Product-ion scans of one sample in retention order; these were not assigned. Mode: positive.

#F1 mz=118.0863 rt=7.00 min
94.945 [6]
118.086 [100]

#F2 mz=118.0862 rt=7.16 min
116.971 [21]
117.066 [5]
117.959 [20]
118.086 [100]
118.122 [4]

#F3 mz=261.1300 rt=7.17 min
80.949 [9]
118.964 [7]
136.040 [18]
194.017 [9]
195.016 [9]
196.834 [12]
203.979 [18]
216.999 [9]
259.113 [10]
261.131 [100]

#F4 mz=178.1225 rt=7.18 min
119.049 [15]
135.927 [8]
135.971 [8]
155.925 [8]
178.124 [100]

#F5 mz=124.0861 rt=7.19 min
116.970 [9]
124.086 [100]

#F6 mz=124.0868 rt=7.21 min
102.959 [10]
124.086 [100]

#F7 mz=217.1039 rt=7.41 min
174.957 [12]
176.892 [3]
185.012 [6]
192.967 [6]
194.960 [9]
209.971 [6]
217.106 [100]

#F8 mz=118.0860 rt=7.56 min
76.044 [3]
93.946 [4]
118.087 [100]

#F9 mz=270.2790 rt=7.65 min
135.004 [10]
141.980 [7]
226.259 [5]
270.282 [100]

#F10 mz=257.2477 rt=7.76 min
82.946 [62]
95.089 [62]
99.079 [97]
111.115 [92]
123.113 [100]
163.153 [77]
195.173 [62]
201.186 [64]
214.025 [95]
252.908 [67]

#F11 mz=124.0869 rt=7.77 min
115.954 [4]
124.087 [100]

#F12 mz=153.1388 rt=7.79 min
102.953 [5]
130.965 [10]
133.931 [10]
135.044 [17]
153.140 [100]

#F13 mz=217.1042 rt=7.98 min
133.926 [8]
135.929 [9]
151.941 [11]
156.887 [4]
174.940 [7]
192.972 [17]
193.966 [8]
217.103 [100]

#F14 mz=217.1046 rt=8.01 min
81.071 [10]
90.977 [10]
151.935 [8]
153.935 [11]
171.104 [8]
174.964 [9]
176.091 [10]
180.080 [10]
217.105 [100]

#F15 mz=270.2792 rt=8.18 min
85.103 [11]
119.970 [14]
143.084 [9]
191.184 [10]
199.994 [10]
208.013 [9]
209.008 [9]
267.082 [8]
267.266 [10]
270.276 [100]

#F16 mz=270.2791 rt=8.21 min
136.066 [8]
138.972 [11]
189.876 [7]
218.276 [5]
226.257 [7]
251.198 [7]
264.088 [5]
267.269 [8]
270.278 [100]

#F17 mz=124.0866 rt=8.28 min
115.963 [5]
124.086 [100]

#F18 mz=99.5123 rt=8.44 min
88.004 [86]
89.001 [28]
92.949 [20]
97.011 [100]

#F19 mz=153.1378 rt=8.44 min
152.061 [8]
152.075 [12]
152.114 [12]
153.101 [11]
153.138 [100]

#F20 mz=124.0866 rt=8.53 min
112.953 [7]
124.087 [100]

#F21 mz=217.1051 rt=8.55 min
133.932 [5]
151.946 [16]
152.069 [7]
153.935 [5]
192.969 [6]
217.107 [100]

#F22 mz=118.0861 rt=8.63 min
76.933 [7]
118.086 [100]

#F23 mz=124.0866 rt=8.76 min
123.054 [48]
123.090 [22]
124.041 [7]
124.059 [7]
124.087 [100]

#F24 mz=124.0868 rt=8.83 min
116.974 [6]
124.088 [100]

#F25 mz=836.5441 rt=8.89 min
184.074 [42]
267.270 [17]
341.311 [13]
651.467 [13]
651.541 [100]
652.542 [91]
653.555 [17]
655.561 [24]
656.562 [20]
836.552 [81]

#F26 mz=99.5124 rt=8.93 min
88.024 [10]
90.563 [8]
97.008 [15]
99.512 [100]

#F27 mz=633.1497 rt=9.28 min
154.091 [5]
224.067 [9]
225.057 [8]
285.014 [5]
299.061 [9]
355.069 [6]
357.067 [6]
371.100 [12]
373.099 [15]
633.150 [100]

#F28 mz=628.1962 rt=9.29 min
223.061 [76]
225.043 [70]
266.996 [25]
285.006 [27]
299.065 [31]
355.066 [61]
371.101 [100]
372.100 [25]
373.097 [21]
445.126 [40]

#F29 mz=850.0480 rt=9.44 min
205.200 [13]
210.858 [13]
240.945 [16]
247.924 [14]
294.018 [13]
343.747 [13]
504.343 [17]
651.531 [13]
808.004 [100]
850.045 [20]

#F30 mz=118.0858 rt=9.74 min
91.054 [10]
100.016 [7]
118.088 [100]

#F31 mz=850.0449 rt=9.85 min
227.925 [11]
283.999 [11]
317.939 [14]
319.930 [15]
458.708 [12]
478.312 [12]
563.380 [12]
807.993 [100]
809.018 [23]
850.054 [30]

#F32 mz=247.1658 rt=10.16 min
107.963 [7]
124.045 [8]
124.087 [100]
125.979 [7]
162.913 [6]
189.107 [6]
205.946 [6]
206.136 [14]
222.941 [11]
222.986 [5]

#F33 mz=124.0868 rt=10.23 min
119.972 [3]
124.087 [100]

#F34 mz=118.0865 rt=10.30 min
99.056 [8]
118.087 [100]

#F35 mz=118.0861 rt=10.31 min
94.943 [9]
118.086 [100]

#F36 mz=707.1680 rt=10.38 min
184.074 [100]
185.076 [8]
313.272 [6]
373.097 [4]
447.125 [5]
704.526 [42]
705.461 [6]
705.526 [19]
707.172 [30]

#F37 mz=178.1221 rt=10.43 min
104.873 [7]
116.972 [12]
119.049 [16]
119.073 [12]
136.924 [7]
137.091 [8]
178.124 [100]

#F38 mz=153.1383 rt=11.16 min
96.082 [4]
153.138 [100]

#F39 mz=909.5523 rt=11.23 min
283.019 [76]
283.244 [8]
284.021 [16]
341.307 [14]
625.273 [8]
627.542 [14]
628.543 [17]
649.520 [11]
650.539 [8]
909.548 [100]

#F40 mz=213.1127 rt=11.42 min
97.100 [9]
130.086 [100]
170.180 [15]
213.114 [63]

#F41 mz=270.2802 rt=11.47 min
97.064 [7]
137.044 [19]
148.091 [7]
158.982 [7]
226.210 [9]
235.201 [10]
252.195 [9]
270.281 [100]

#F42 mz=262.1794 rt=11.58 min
112.046 [6]
117.069 [6]
118.069 [8]
130.065 [7]
164.069 [7]
193.039 [9]
206.117 [8]
215.863 [9]
220.864 [8]
262.176 [100]

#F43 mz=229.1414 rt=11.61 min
119.977 [7]
121.075 [10]
145.953 [6]
148.090 [7]
149.095 [5]
163.967 [9]
184.865 [6]
187.105 [10]
211.130 [7]
229.140 [100]

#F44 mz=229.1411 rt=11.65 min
84.088 [4]
145.954 [9]
163.001 [4]
163.962 [8]
165.966 [4]
168.069 [8]
177.123 [5]
184.892 [4]
211.124 [9]
229.141 [100]

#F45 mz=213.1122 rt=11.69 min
97.099 [13]
111.076 [11]
116.971 [8]
130.085 [100]
170.185 [6]
191.064 [7]
193.138 [5]
213.110 [77]

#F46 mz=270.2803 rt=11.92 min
91.053 [11]
124.088 [6]
185.021 [6]
210.996 [13]
213.119 [8]
214.115 [11]
226.254 [5]
248.051 [4]
270.282 [100]

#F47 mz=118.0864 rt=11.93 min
75.937 [13]
118.088 [100]

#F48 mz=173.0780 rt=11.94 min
172.075 [14]
172.093 [20]
172.133 [8]
172.167 [11]
173.077 [100]

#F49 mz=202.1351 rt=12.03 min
82.944 [7]
120.059 [100]
145.962 [8]
151.984 [7]
174.090 [8]
177.975 [5]
179.980 [8]
185.080 [11]
202.138 [42]

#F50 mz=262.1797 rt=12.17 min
116.969 [45]
137.104 [51]
146.066 [65]
148.935 [43]
176.141 [57]
202.857 [59]
207.135 [47]
217.907 [57]
240.861 [49]
245.161 [100]

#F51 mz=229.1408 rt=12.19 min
117.958 [8]
141.986 [7]
163.970 [13]
167.975 [7]
190.900 [8]
192.141 [11]
208.918 [9]
211.128 [23]
212.132 [7]
229.138 [100]

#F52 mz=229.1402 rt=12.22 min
109.100 [9]
114.132 [9]
117.072 [7]
131.177 [7]
140.904 [6]
154.060 [7]
163.965 [7]
181.969 [7]
211.125 [12]
229.141 [100]

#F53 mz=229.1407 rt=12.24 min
82.943 [8]
90.972 [7]
148.087 [8]
161.100 [8]
163.964 [19]
181.974 [17]
184.890 [7]
188.986 [7]
200.134 [12]
229.143 [100]

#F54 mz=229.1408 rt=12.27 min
90.977 [6]
119.978 [6]
130.082 [7]
145.958 [12]
168.031 [9]
169.990 [9]
186.982 [7]
211.123 [7]
213.094 [7]
229.140 [100]

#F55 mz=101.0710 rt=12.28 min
88.996 [10]
101.071 [100]

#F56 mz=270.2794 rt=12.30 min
124.082 [74]
135.003 [86]
136.088 [74]
187.123 [100]
189.115 [47]
191.979 [65]
230.927 [47]
231.028 [53]
231.139 [58]
268.262 [72]

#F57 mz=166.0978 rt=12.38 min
80.949 [11]
83.063 [6]
124.063 [5]
124.089 [30]
125.083 [4]
139.073 [4]
148.088 [16]
149.065 [6]
149.090 [7]
166.099 [100]

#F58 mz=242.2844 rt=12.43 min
82.945 [15]
85.100 [8]
90.975 [11]
113.126 [7]
142.157 [9]
158.966 [8]
185.892 [7]
202.006 [7]
221.003 [7]
242.286 [100]

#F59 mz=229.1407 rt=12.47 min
119.975 [8]
137.978 [7]
163.948 [9]
163.963 [10]
165.969 [8]
173.071 [8]
188.112 [9]
188.986 [8]
211.127 [14]
229.142 [100]

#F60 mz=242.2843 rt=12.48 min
85.100 [13]
107.943 [12]
122.083 [9]
135.082 [5]
165.977 [10]
174.007 [9]
242.286 [100]

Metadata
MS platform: maXis
Run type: pooled QC
Dataset: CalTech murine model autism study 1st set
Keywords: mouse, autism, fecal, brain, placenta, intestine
